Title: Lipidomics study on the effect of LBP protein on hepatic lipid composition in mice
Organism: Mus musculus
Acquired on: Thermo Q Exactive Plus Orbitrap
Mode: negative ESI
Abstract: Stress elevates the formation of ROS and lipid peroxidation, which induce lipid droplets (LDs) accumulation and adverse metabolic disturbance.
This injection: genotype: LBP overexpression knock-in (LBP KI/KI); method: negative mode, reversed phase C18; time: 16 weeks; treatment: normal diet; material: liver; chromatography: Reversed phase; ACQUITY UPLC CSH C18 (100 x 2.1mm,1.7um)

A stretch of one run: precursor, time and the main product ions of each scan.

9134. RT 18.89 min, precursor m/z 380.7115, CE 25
|Product m/z|intensity|
|-----|-----|
|126.903|1.00|
|253.776|0.02|
|380.711|0.57|

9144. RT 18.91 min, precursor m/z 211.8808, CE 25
|Product m/z|intensity|
|-----|-----|
|126.903|1.00|
|211.881|0.23|

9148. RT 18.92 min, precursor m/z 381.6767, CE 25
|Product m/z|intensity|
|-----|-----|
|76.936|0.03|
|82.098|0.04|
|126.903|0.31|
|171.145|0.04|
|197.210|0.04|
|254.773|1.00|
|265.147|0.08|

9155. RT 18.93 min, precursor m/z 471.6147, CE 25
|Product m/z|intensity|
|-----|-----|
|97.064|0.14|
|113.022|0.05|
|126.903|0.07|
|159.065|0.08|
|215.090|0.05|
|230.763|0.03|
|233.102|0.08|
|255.231|0.12|
|344.711|1.00|
|424.991|0.03|

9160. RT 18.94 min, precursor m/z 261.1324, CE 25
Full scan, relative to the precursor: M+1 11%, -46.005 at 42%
|Product m/z|intensity|
|-----|-----|
|125.095|0.26|
|126.903|1.00|
|187.096|0.54|
|202.939|0.03|
|210.860|0.02|
|222.843|0.04|
|261.134|0.21|

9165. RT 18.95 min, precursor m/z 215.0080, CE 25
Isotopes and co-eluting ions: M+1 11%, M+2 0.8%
|Product m/z|intensity|
|-----|-----|
|215.008|1.00|
|215.047|0.01|
|215.057|0.01|

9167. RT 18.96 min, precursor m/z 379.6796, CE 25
|Product m/z|intensity|
|-----|-----|
|126.904|0.09|
|189.218|0.03|
|197.195|0.03|
|228.844|0.05|
|252.776|1.00|
|311.164|0.03|

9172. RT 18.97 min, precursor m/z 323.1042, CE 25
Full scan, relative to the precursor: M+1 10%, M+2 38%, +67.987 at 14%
|Product m/z|intensity|
|-----|-----|
|102.955|0.03|
|140.841|0.02|
|265.146|1.00|
|265.179|0.03|
|323.102|0.12|

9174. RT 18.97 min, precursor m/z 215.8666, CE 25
|Product m/z|intensity|
|-----|-----|
|125.871|0.80|
|144.007|0.29|
|157.861|1.00|

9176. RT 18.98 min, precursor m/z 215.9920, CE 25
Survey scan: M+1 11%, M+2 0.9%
|Product m/z|intensity|
|-----|-----|
|125.871|0.05|
|144.007|0.02|
|157.861|0.06|
|215.991|1.00|

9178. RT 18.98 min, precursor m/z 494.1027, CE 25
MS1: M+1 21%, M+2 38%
|Product m/z|intensity|
|-----|-----|
|110.924|0.03|
|179.206|0.03|
|202.839|0.03|
|220.851|0.09|
|222.848|0.19|
|347.251|0.03|
|456.130|0.39|
|458.127|1.00|
|466.247|0.03|
|494.102|0.66|

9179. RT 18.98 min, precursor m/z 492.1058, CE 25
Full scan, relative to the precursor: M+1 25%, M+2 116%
|Product m/z|intensity|
|-----|-----|
|219.844|0.02|
|220.851|0.23|
|228.809|0.05|
|356.967|0.02|
|456.130|1.00|
|492.105|0.44|

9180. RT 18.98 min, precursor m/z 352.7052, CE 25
|Product m/z|intensity|
|-----|-----|
|102.946|0.02|
|126.903|0.66|
|146.937|0.06|
|190.927|0.03|
|207.108|0.02|
|218.866|0.03|
|229.835|0.03|
|266.106|0.02|
|292.844|0.02|
|352.705|1.00|

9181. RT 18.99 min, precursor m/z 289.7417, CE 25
|Product m/z|intensity|
|-----|-----|
|115.918|0.02|
|126.904|0.02|
|162.837|1.00|
|168.036|0.02|
|177.912|0.11|
|215.126|0.02|
|221.900|0.05|
|229.879|0.02|
|289.742|0.04|

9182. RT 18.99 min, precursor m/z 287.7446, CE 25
|Product m/z|intensity|
|-----|-----|
|160.840|1.00|
|226.958|0.05|
|287.744|0.06|

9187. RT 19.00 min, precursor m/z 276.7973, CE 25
|Product m/z|intensity|
|-----|-----|
|92.926|0.01|
|126.903|0.37|
|276.797|1.00|

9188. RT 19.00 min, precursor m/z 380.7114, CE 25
|Product m/z|intensity|
|-----|-----|
|126.903|1.00|
|380.712|0.60|

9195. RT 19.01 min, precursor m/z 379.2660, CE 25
|Product m/z|intensity|
|-----|-----|
|90.077|0.19|
|90.950|0.16|
|106.065|0.18|
|126.904|0.28|
|174.954|0.77|
|184.861|0.66|
|252.776|1.00|
|311.167|0.23|

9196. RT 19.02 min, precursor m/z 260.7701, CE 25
|Product m/z|intensity|
|-----|-----|
|95.929|0.03|
|125.095|0.10|
|126.903|1.00|
|180.110|0.03|
|187.095|0.29|
|215.967|0.04|
|222.840|0.03|
|260.770|0.69|

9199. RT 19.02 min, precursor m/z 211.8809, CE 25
|Product m/z|intensity|
|-----|-----|
|126.903|1.00|
|211.881|0.21|

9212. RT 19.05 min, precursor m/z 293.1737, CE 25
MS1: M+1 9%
|Product m/z|intensity|
|-----|-----|
|126.903|0.12|
|156.895|0.03|
|220.144|0.16|
|221.153|0.82|
|228.784|0.06|
|236.103|1.00|
|249.184|0.05|
|293.176|0.59|

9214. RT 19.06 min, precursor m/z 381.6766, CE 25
|Product m/z|intensity|
|-----|-----|
|111.917|0.02|
|119.945|0.03|
|121.906|0.03|
|126.903|0.21|
|168.029|0.02|
|254.773|1.00|
|323.104|0.03|
|381.676|0.07|

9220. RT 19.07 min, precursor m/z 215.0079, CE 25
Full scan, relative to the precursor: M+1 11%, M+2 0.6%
|Product m/z|intensity|
|-----|-----|
|214.959|0.01|
|215.008|1.00|
|215.047|0.01|
|215.057|0.01|

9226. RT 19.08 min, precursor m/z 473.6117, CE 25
|Product m/z|intensity|
|-----|-----|
|126.904|0.12|
|184.862|0.11|
|188.175|0.07|
|250.288|0.06|
|265.147|0.07|
|346.708|1.00|

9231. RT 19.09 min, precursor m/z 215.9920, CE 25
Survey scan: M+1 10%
|Product m/z|intensity|
|-----|-----|
|125.871|0.06|
|144.007|0.02|
|157.861|0.06|
|215.992|1.00|

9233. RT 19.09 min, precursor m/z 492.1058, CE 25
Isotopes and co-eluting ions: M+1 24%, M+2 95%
|Product m/z|intensity|
|-----|-----|
|126.903|0.02|
|220.852|0.22|
|454.134|0.02|
|456.129|1.00|
|492.105|0.44|

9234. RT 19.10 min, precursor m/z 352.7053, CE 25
|Product m/z|intensity|
|-----|-----|
|110.926|0.02|
|126.903|0.66|
|146.936|0.06|
|171.175|0.02|
|218.868|0.03|
|267.145|0.05|
|280.867|0.02|
|322.953|0.02|
|346.703|0.02|
|352.705|1.00|

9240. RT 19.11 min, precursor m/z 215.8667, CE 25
|Product m/z|intensity|
|-----|-----|
|125.871|0.79|
|144.007|0.31|
|157.861|1.00|

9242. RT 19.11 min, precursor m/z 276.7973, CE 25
|Product m/z|intensity|
|-----|-----|
|92.926|0.01|
|126.903|0.40|
|276.797|1.00|

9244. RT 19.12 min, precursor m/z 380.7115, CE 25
|Product m/z|intensity|
|-----|-----|
|126.903|1.00|
|227.777|0.03|
|253.776|0.02|
|380.711|0.61|

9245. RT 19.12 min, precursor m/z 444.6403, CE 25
|Product m/z|intensity|
|-----|-----|
|113.023|0.03|
|126.903|1.00|
|160.841|0.05|
|227.746|0.07|
|227.771|0.07|
|249.928|0.04|
|307.772|0.04|

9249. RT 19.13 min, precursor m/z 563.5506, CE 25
|Product m/z|intensity|
|-----|-----|
|78.660|0.03|
|103.790|0.03|
|122.525|0.03|
|229.374|0.04|
|297.731|0.03|
|301.556|0.03|
|395.561|0.03|
|436.646|1.00|
|442.912|0.03|
|544.401|0.03|

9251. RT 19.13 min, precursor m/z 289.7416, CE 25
|Product m/z|intensity|
|-----|-----|
|162.837|1.00|
|177.911|0.09|
|221.900|0.05|
|289.741|0.06|

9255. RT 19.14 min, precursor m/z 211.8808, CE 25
|Product m/z|intensity|
|-----|-----|
|126.903|1.00|
|211.881|0.22|

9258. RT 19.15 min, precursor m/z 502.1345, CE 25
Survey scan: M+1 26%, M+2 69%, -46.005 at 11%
|Product m/z|intensity|
|-----|-----|
|186.791|0.06|
|220.852|0.29|
|456.130|1.00|

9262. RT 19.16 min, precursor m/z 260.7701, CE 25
|Product m/z|intensity|
|-----|-----|
|123.078|0.03|
|125.095|0.17|
|126.903|1.00|
|187.096|0.33|
|260.770|0.87|

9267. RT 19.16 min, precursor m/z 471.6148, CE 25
|Product m/z|intensity|
|-----|-----|
|83.048|0.02|
|97.064|0.10|
|110.926|0.02|
|126.903|0.05|
|159.064|0.03|
|215.091|0.03|
|233.101|0.03|
|255.231|0.07|
|344.662|0.04|
|344.711|1.00|

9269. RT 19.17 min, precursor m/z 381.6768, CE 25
|Product m/z|intensity|
|-----|-----|
|126.903|0.34|
|188.221|0.04|
|194.888|0.03|
|254.773|1.00|
|265.145|0.06|

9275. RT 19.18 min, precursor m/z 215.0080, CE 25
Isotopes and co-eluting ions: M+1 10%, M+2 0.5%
|Product m/z|intensity|
|-----|-----|
|215.008|1.00|
|215.047|0.01|
|215.057|0.01|

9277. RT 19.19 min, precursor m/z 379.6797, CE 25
|Product m/z|intensity|
|-----|-----|
|126.904|0.05|
|228.838|0.02|
|252.776|1.00|
|379.678|0.04|

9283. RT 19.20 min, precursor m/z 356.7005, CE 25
|Product m/z|intensity|
|-----|-----|
|126.903|0.68|
|208.837|0.05|
|222.847|0.03|
|310.902|0.12|
|356.700|1.00|

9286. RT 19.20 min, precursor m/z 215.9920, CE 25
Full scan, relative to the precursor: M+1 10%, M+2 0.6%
|Product m/z|intensity|
|-----|-----|
|125.871|0.06|
|144.007|0.02|
|157.861|0.06|
|215.992|1.00|

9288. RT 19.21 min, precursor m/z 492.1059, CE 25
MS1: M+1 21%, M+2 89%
|Product m/z|intensity|
|-----|-----|
|220.851|0.24|
|456.129|1.00|
|492.106|0.51|

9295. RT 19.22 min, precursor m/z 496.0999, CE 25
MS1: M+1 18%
|Product m/z|intensity|
|-----|-----|
|110.924|0.09|
|126.903|0.32|
|206.833|0.10|
|222.849|0.22|
|224.846|0.14|
|370.856|0.09|
|383.339|0.09|
|458.127|1.00|
|460.124|0.79|
|496.102|0.75|

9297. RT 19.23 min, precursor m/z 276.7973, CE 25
|Product m/z|intensity|
|-----|-----|
|92.926|0.01|
|126.903|0.38|
|276.797|1.00|

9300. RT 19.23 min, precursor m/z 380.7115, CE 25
|Product m/z|intensity|
|-----|-----|
|126.903|1.00|
|380.711|0.61|

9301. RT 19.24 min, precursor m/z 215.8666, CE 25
|Product m/z|intensity|
|-----|-----|
|125.871|0.72|
|144.007|0.28|
|157.861|1.00|

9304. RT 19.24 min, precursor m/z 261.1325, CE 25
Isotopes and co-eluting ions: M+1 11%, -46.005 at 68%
|Product m/z|intensity|
|-----|-----|
|81.003|0.03|
|125.095|0.25|
|126.903|1.00|
|148.916|0.02|
|187.096|0.56|
|222.840|0.03|
|231.232|0.03|
|261.133|0.31|

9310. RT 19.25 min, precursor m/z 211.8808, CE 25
|Product m/z|intensity|
|-----|-----|
|126.903|1.00|
|211.881|0.23|

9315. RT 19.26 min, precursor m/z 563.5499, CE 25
|Product m/z|intensity|
|-----|-----|
|97.885|0.78|
|237.042|1.00|
|505.473|0.93|
|527.230|0.86|

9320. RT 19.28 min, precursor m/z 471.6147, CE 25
|Product m/z|intensity|
|-----|-----|
|97.064|0.09|
|113.022|0.03|
|126.903|0.04|
|159.065|0.05|
|233.100|0.04|
|255.232|0.09|
|344.663|0.03|
|344.711|1.00|

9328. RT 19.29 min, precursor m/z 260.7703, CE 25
|Product m/z|intensity|
|-----|-----|
|125.096|0.11|
|126.903|1.00|
|187.096|0.21|
|218.843|0.03|
|239.973|0.02|
|260.770|0.85|

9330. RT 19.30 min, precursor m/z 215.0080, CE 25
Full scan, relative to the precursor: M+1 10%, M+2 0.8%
|Product m/z|intensity|
|-----|-----|
|214.959|0.01|
|215.008|1.00|

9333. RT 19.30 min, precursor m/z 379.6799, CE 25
|Product m/z|intensity|
|-----|-----|
|126.903|0.07|
|252.776|1.00|
|379.682|0.05|

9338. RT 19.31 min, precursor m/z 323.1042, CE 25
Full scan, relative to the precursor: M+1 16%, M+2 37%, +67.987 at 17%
|Product m/z|intensity|
|-----|-----|
|102.956|0.02|
|123.894|0.02|
|126.903|0.04|
|186.860|0.02|
|229.880|0.03|
|263.889|0.03|
|265.146|1.00|
|323.106|0.12|

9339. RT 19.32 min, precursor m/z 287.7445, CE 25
|Product m/z|intensity|
|-----|-----|
|160.840|1.00|
|287.745|0.06|

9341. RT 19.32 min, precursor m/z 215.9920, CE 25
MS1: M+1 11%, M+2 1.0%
|Product m/z|intensity|
|-----|-----|
|125.871|0.06|
|144.007|0.02|
|157.861|0.05|
|215.992|1.00|

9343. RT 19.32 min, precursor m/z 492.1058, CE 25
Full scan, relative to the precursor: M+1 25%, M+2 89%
|Product m/z|intensity|
|-----|-----|
|81.081|0.02|
|106.144|0.02|
|185.009|0.02|
|220.851|0.20|
|228.799|0.03|
|228.821|0.02|
|263.126|0.02|
|454.133|0.04|
|456.130|1.00|
|492.106|0.48|

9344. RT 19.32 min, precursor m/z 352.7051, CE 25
|Product m/z|intensity|
|-----|-----|
|76.006|0.02|
|102.947|0.03|
|126.903|0.78|
|134.139|0.02|
|146.937|0.09|
|190.925|0.02|
|218.867|0.02|
|227.739|0.04|
|352.705|1.00|

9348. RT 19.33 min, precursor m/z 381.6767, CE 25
|Product m/z|intensity|
|-----|-----|
|126.903|0.30|
|254.773|1.00|
|265.146|0.10|
|271.268|0.03|
|323.107|0.05|
|381.673|0.05|

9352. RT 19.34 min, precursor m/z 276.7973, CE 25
|Product m/z|intensity|
|-----|-----|
|92.926|0.01|
|126.903|0.38|
|276.797|1.00|

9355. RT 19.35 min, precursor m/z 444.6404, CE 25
|Product m/z|intensity|
|-----|-----|
|75.066|0.02|
|113.023|0.03|
|122.841|0.02|
|126.903|1.00|
|126.926|0.02|
|160.841|0.03|
|162.836|0.03|
|227.744|0.02|
|227.767|0.05|
|317.233|0.02|

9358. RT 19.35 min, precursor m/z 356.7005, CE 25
|Product m/z|intensity|
|-----|-----|
|113.086|0.03|
|126.903|0.68|
|147.942|0.03|
|168.017|0.03|
|216.768|0.03|
|222.848|0.04|
|231.742|0.03|
|310.902|0.14|
|356.700|1.00|

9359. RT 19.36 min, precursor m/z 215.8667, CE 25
|Product m/z|intensity|
|-----|-----|
|125.871|0.69|
|144.007|0.32|
|157.861|1.00|

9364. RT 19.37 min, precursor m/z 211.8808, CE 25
|Product m/z|intensity|
|-----|-----|
|126.903|1.00|
|211.881|0.20|

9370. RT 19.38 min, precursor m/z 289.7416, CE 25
|Product m/z|intensity|
|-----|-----|
|144.895|0.02|
|162.837|1.00|
|177.911|0.12|
|215.126|0.03|
|221.900|0.04|
|289.741|0.06|

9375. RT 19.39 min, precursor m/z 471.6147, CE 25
|Product m/z|intensity|
|-----|-----|
|97.064|0.11|
|113.022|0.03|
|126.904|0.04|
|168.030|0.02|
|215.090|0.03|
|233.102|0.06|
|255.231|0.09|
|266.148|0.02|
|344.662|0.03|
|344.711|1.00|

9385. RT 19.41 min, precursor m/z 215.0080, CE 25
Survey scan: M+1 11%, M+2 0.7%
|Product m/z|intensity|
|-----|-----|
|214.958|0.01|
|215.008|1.00|
|215.127|0.01|

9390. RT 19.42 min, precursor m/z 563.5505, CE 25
|Product m/z|intensity|
|-----|-----|
|154.122|0.03|
|176.574|0.03|
|224.107|0.03|
|227.308|0.05|
|227.331|0.07|
|299.719|0.04|
|301.529|0.05|
|325.633|0.04|
|436.646|1.00|

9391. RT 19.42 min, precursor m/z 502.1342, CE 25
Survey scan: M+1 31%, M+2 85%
|Product m/z|intensity|
|-----|-----|
|159.842|0.02|
|159.857|0.02|
|220.851|0.22|
|410.198|0.03|
|456.130|1.00|
|467.907|0.03|

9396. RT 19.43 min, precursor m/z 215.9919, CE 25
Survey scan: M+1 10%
|Product m/z|intensity|
|-----|-----|
|125.871|0.06|
|144.007|0.02|
|157.861|0.06|
|215.991|1.00|

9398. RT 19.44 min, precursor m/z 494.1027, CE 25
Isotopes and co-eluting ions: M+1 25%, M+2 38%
|Product m/z|intensity|
|-----|-----|
|102.956|0.06|
|220.851|0.09|
|221.901|0.05|
|222.849|0.23|
|367.969|0.04|
|456.129|0.42|
|458.127|1.00|
|494.103|0.69|

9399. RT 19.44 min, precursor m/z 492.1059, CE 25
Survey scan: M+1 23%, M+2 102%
|Product m/z|intensity|
|-----|-----|
|126.903|0.03|
|144.882|0.02|
|175.900|0.02|
|202.840|0.02|
|217.865|0.03|
|220.851|0.23|
|228.816|0.03|
|454.129|0.02|
|456.129|1.00|
|492.104|0.38|

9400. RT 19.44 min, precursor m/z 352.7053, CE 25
|Product m/z|intensity|
|-----|-----|
|126.903|0.67|
|146.937|0.08|
|151.959|0.02|
|158.890|0.02|
|190.926|0.03|
|218.866|0.03|
|228.842|0.03|
|276.974|0.02|
|352.705|1.00|

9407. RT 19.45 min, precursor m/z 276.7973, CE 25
|Product m/z|intensity|
|-----|-----|
|92.926|0.01|
|126.903|0.39|
|276.797|1.00|

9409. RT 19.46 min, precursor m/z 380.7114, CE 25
|Product m/z|intensity|
|-----|-----|
|126.903|1.00|
|227.773|0.02|
|380.711|0.53|

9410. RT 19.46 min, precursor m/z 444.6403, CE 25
|Product m/z|intensity|
|-----|-----|
|104.952|0.04|
|113.023|0.03|
|126.903|1.00|
|179.059|0.03|
|227.754|0.06|
|318.759|0.04|

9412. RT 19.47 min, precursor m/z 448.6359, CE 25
|Product m/z|intensity|
|-----|-----|
|99.798|0.05|
|123.229|0.04|
|126.903|0.52|
|152.670|0.04|
|168.647|0.04|
|229.355|0.07|
|448.636|1.00|

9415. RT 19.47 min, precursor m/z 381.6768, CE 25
|Product m/z|intensity|
|-----|-----|
|126.903|0.46|
|243.251|0.05|
|254.773|1.00|
|265.146|0.10|
|354.753|0.05|
|381.678|0.06|

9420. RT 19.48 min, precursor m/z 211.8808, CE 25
|Product m/z|intensity|
|-----|-----|
|126.903|1.00|
|211.881|0.23|

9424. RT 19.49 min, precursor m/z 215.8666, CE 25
|Product m/z|intensity|
|-----|-----|
|125.871|0.81|
|144.007|0.33|
|157.861|1.00|

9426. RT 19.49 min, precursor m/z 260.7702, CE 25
|Product m/z|intensity|
|-----|-----|
|110.927|0.04|
|125.096|0.12|
|126.903|1.00|
|166.865|0.03|
|187.096|0.28|
|260.770|0.78|

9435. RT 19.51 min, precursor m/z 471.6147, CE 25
|Product m/z|intensity|
|-----|-----|
|82.910|0.02|
|97.064|0.11|
|113.023|0.05|
|126.903|0.03|
|159.065|0.05|
|215.090|0.06|
|233.101|0.04|
|255.232|0.10|
|344.675|0.02|
|344.711|1.00|

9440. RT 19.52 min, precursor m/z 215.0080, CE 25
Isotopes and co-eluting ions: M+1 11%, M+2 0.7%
|Product m/z|intensity|
|-----|-----|
|214.958|0.01|
|215.008|1.00|
|215.047|0.01|
|215.057|0.01|

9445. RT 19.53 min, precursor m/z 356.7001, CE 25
|Product m/z|intensity|
|-----|-----|
|94.923|0.04|
|126.903|0.80|
|136.911|0.04|
|146.865|0.04|
|222.847|0.07|
|226.945|0.12|
|226.969|0.07|
|283.943|0.04|
|310.904|0.23|
|356.700|1.00|

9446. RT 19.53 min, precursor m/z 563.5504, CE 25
|Product m/z|intensity|
|-----|-----|
|144.888|1.00|
|193.943|0.81|
|218.254|0.72|
|237.859|0.74|
|331.059|0.77|
|448.257|0.79|
|492.155|0.74|

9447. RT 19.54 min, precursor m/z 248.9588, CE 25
|Product m/z|intensity|
|-----|-----|
|99.924|0.07|
|112.984|1.00|
|115.919|0.05|
|126.903|0.09|
|144.884|0.03|
|158.937|0.06|
|181.048|0.03|

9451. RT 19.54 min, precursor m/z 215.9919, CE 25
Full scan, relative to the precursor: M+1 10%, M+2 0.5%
|Product m/z|intensity|
|-----|-----|
|125.871|0.06|
|144.007|0.02|
|157.861|0.06|
|215.992|1.00|

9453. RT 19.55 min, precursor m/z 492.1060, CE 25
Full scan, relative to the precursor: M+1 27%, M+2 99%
|Product m/z|intensity|
|-----|-----|
|126.093|0.02|
|126.903|0.02|
|217.864|0.03|
|220.852|0.23|
|230.275|0.03|
|309.814|0.02|
|322.277|0.02|
|327.188|0.02|
|456.129|1.00|
|492.105|0.45|

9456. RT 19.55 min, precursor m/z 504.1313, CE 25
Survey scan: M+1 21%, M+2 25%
|Product m/z|intensity|
|-----|-----|
|137.898|0.05|
|187.939|0.07|
|205.889|0.05|
|222.849|0.14|
|231.930|0.15|
|299.918|0.06|
|323.066|0.06|
|401.805|0.05|
|458.126|1.00|
|459.144|0.08|

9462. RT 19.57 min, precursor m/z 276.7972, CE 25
|Product m/z|intensity|
|-----|-----|
|92.926|0.01|
|126.903|0.38|
|227.777|0.01|
|276.797|1.00|

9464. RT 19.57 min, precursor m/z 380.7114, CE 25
|Product m/z|intensity|
|-----|-----|
|126.903|1.00|
|380.711|0.55|

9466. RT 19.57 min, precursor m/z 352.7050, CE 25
|Product m/z|intensity|
|-----|-----|
|102.947|0.01|
|126.903|0.68|
|146.937|0.02|
|228.842|0.02|
|244.122|0.02|
|267.141|0.02|
|352.705|1.00|

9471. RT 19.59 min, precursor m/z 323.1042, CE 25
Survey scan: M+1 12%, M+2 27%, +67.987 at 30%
|Product m/z|intensity|
|-----|-----|
|126.903|0.04|
|186.858|0.03|
|265.113|0.03|
|265.146|1.00|
|265.170|0.02|
|265.179|0.04|
|280.350|0.02|
|323.104|0.10|

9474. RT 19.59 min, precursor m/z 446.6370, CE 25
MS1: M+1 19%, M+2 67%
|Product m/z|intensity|
|-----|-----|
|126.903|1.00|
|344.104|0.04|
|375.186|0.04|

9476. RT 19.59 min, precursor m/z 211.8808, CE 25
|Product m/z|intensity|
|-----|-----|
|126.903|1.00|
|211.881|0.24|

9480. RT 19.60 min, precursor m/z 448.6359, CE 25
|Product m/z|intensity|
|-----|-----|
|78.665|0.03|
|110.928|0.03|
|118.855|0.03|
|126.211|0.03|
|126.903|0.50|
|255.538|0.03|
|448.636|1.00|

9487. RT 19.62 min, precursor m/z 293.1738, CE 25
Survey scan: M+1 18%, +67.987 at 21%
|Product m/z|intensity|
|-----|-----|
|126.903|0.10|
|132.155|0.03|
|193.158|0.05|
|208.063|0.04|
|212.055|0.03|
|220.146|0.19|
|221.153|0.85|
|236.104|1.00|
|249.184|0.04|
|293.176|0.71|

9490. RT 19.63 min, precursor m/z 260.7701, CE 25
|Product m/z|intensity|
|-----|-----|
|110.927|0.04|
|125.096|0.10|
|126.903|1.00|
|131.146|0.03|
|187.096|0.33|
|260.770|0.75|

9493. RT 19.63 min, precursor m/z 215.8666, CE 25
|Product m/z|intensity|
|-----|-----|
|125.871|0.78|
|144.007|0.28|
|157.861|1.00|
